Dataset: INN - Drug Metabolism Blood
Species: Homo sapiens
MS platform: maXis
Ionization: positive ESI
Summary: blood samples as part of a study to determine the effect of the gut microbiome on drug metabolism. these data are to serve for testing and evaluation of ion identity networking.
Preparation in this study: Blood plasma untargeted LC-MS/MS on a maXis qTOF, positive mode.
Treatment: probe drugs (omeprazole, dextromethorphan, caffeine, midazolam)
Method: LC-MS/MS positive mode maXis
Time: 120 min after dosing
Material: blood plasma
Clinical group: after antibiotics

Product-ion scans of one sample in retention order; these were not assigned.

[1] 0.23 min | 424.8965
Strong (above 20% of base peak): m/z 381.022; 232.895; 158.967; 218.917; 242.926
Weak (below 20%): m/z 191.036; 96.921; 234.893; 302.936; 220.933; 226.955; 255.036; 112.895; 246.861; 256.934; 288.909; 191.078; 199.990

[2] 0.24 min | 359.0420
Strong (above 20% of base peak): m/z 359.042; 269.048
Weak (below 20%): m/z 255.033; 301.033; 204.024; 199.995; 315.052; 287.049; 241.011; 270.046; 120.002; 178.005; 271.057; 138.047; 132.004; 232.901; 341.045; 175.046

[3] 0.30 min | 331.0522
Strong (above 20% of base peak): m/z 331.054
Weak (below 20%): m/z 225.055; 287.059; 305.072; 243.066; 207.044; 251.035; 306.066; 269.041; 179.056; 245.043; 199.072; 78.978; 205.032; 261.083; 195.043; 208.045; 169.065

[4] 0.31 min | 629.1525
Strong (above 20% of base peak): m/z 337.062
Weak (below 20%): m/z 338.064; 315.080; 629.153

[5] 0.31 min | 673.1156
Strong (above 20% of base peak): m/z 673.113; 315.078; 337.061; 381.024
Weak (below 20%): m/z 316.088; 338.066; 671.089; 382.027; 381.198; 331.051; 655.114; 504.024; 491.966; 182.038; 225.053; 494.978; 255.030; 359.039

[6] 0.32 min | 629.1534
Strong (above 20% of base peak): m/z 337.062
Weak (below 20%): m/z 315.080; 338.066; 629.151; 293.101; 339.070

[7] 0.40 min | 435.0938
Strong (above 20% of base peak): m/z 331.045; 349.055; 315.076; 225.054
Weak (below 20%): m/z 333.050; 305.060; 183.042; 243.063; 337.064; 112.004; 179.049; 242.018; 261.076; 262.085; 269.076; 181.068; 227.060; 287.062

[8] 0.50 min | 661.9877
Strong (above 20% of base peak): m/z 622.030; 659.976; 315.093
Weak (below 20%): m/z 517.881; 567.949; 347.008; 350.919; 488.944; 579.039; 203.057; 621.975; 383.911; 478.987; 465.989; 353.948; 359.037; 429.944; 473.961

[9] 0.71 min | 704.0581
Strong (above 20% of base peak): m/z 644.011
Weak (below 20%): m/z 645.001; 270.122; 84.078; 135.004; 352.165; 478.748; 653.641; 657.727; 432.173; 618.713; 649.124; 270.793

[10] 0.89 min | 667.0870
Strong (above 20% of base peak): m/z 622.028; 623.032
Weak (below 20%): m/z 351.955; 540.002; 622.560; 360.775; 344.902; 476.760; 516.971; 518.778; 375.030; 498.697; 607.830; 603.952; 636.903; 532.825

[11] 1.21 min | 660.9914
Strong (above 20% of base peak): m/z 660.987; 388.874; 279.024; 135.002; 158.963; 226.953; 617.847; 622.019; 651.800; 450.742; 594.861; 621.027; 655.812; 501.851; 562.834; 82.944; 216.920; 527.326

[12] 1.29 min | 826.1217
Strong (above 20% of base peak): m/z 622.028; 623.028
Weak (below 20%): m/z 748.780; 205.091; 369.876; 455.985; 189.070; 646.842; 686.859; 734.898; 663.721; 632.847; 692.703; 696.873; 785.863; 778.769; 414.928; 678.945

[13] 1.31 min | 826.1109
Strong (above 20% of base peak): m/z 622.024; 205.100
Weak (below 20%): m/z 188.069; 623.053; 168.007; 249.054; 644.011; 785.795; 441.960; 205.074; 415.982; 690.925; 132.987; 624.034; 719.004; 189.072; 778.398; 525.889

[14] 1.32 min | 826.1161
Strong (above 20% of base peak): m/z 622.026; 188.069; 205.095; 623.025
Weak (below 20%): m/z 622.850; 644.012; 208.110; 696.409; 712.555; 455.983; 621.942; 484.789; 678.793; 518.996; 613.410; 739.729; 475.993; 199.068

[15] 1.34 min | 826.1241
Strong (above 20% of base peak): m/z 622.023; 205.099; 188.072
Weak (below 20%): m/z 623.037; 206.102; 624.033; 644.013; 202.206; 767.754; 189.076; 621.968; 722.960; 621.897; 205.074; 540.019; 622.921; 226.953; 737.864

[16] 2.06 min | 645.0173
Strong (above 20% of base peak): m/z 645.015; 458.430; 83.026; 582.065; 584.796; 366.946; 336.953; 594.158; 512.834; 551.091; 513.815

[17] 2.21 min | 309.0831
Strong (above 20% of base peak): m/z 309.083
Weak (below 20%): m/z 191.038; 211.102; 291.070; 268.014; 284.945; 117.091; 112.040; 287.002; 130.050; 212.988; 220.902; 233.883; 307.043; 307.073; 140.064; 274.125; 248.021

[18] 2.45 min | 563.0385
Strong (above 20% of base peak): m/z 293.014
Weak (below 20%): m/z 295.003; 524.990; 342.819; 294.041; 368.983; 372.951; 128.956; 357.010; 560.799; 294.019; 312.034; 314.998; 549.251; 457.024; 385.000; 362.945; 549.760

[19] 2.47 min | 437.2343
Strong (above 20% of base peak): m/z 437.233
Weak (below 20%): m/z 159.094; 325.828; 132.177; 270.938; 407.845; 294.876; 371.890; 375.902; 345.005; 369.957; 415.951; 377.091; 329.921; 363.003; 282.141; 366.974; 232.988

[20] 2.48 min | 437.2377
Strong (above 20% of base peak): m/z 437.236
Weak (below 20%): m/z 391.004; 232.992; 392.937; 410.971; 258.110; 395.792; 365.184; 319.957; 375.830; 362.974; 256.949; 304.041

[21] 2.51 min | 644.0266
Strong (above 20% of base peak): m/z 595.956; 443.733; 641.004; 440.928; 388.914; 478.027; 566.416; 375.231; 431.507; 229.068; 601.950; 618.340; 583.921; 386.839; 541.761; 374.103; 578.985

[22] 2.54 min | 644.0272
Strong (above 20% of base peak): m/z 644.018
Weak (below 20%): m/z 641.001; 250.965; 187.129; 609.419; 502.918; 582.864; 531.021; 602.861; 453.495; 504.841; 474.872; 540.949; 450.839; 508.150; 354.944; 506.755; 429.312

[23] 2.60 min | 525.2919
Strong (above 20% of base peak): m/z 525.290
Weak (below 20%): m/z 434.876; 390.978; 404.944; 386.216; 447.933; 523.605; 478.976; 415.035; 440.974; 299.134; 313.156; 444.949; 245.101; 414.981; 402.900; 441.939; 482.832

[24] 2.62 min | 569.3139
Strong (above 20% of base peak): m/z 569.314
Weak (below 20%): m/z 392.873; 424.945; 294.877; 502.916; 272.904; 492.858; 412.049; 481.969; 487.008; 341.909; 542.833

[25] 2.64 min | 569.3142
Strong (above 20% of base peak): m/z 569.314
Weak (below 20%): m/z 286.003; 274.903; 547.008; 394.912; 332.111; 447.943; 302.845; 421.759; 488.810; 249.928; 209.105

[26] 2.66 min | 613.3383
Strong (above 20% of base peak): m/z 613.344
Weak (below 20%): m/z 606.020; 565.686; 540.598; 552.969; 360.934; 552.019; 418.986; 594.998; 464.115; 522.963; 565.132; 573.013; 484.907; 412.969; 482.777; 534.716; 227.095

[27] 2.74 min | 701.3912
Strong (above 20% of base peak): m/z 644.017; 701.394; 645.014
Weak (below 20%): m/z 599.555; 80.946; 622.367; 448.157; 342.251; 664.855; 391.037; 496.846; 312.993; 550.000; 545.393; 591.995; 555.931; 589.825; 395.053

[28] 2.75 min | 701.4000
Strong (above 20% of base peak): m/z 644.010; 701.390
Weak (below 20%): m/z 593.539; 295.140; 560.478; 404.140; 250.932; 536.703; 280.908; 585.321; 596.086; 382.932; 550.850; 640.857; 398.153; 641.132; 440.875; 504.947

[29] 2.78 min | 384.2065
Strong (above 20% of base peak): m/z 384.205
Weak (below 20%): m/z 156.065; 256.900; 140.069; 359.246; 285.124; 83.006; 265.173; 345.077; 382.092; 382.182; 320.840; 288.993; 244.900

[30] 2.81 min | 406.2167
Strong (above 20% of base peak): m/z 406.219
Weak (below 20%): m/z 188.103; 382.930; 185.096; 163.812; 362.780; 322.134; 134.089; 233.111; 403.718; 236.981; 359.118; 303.172; 366.089
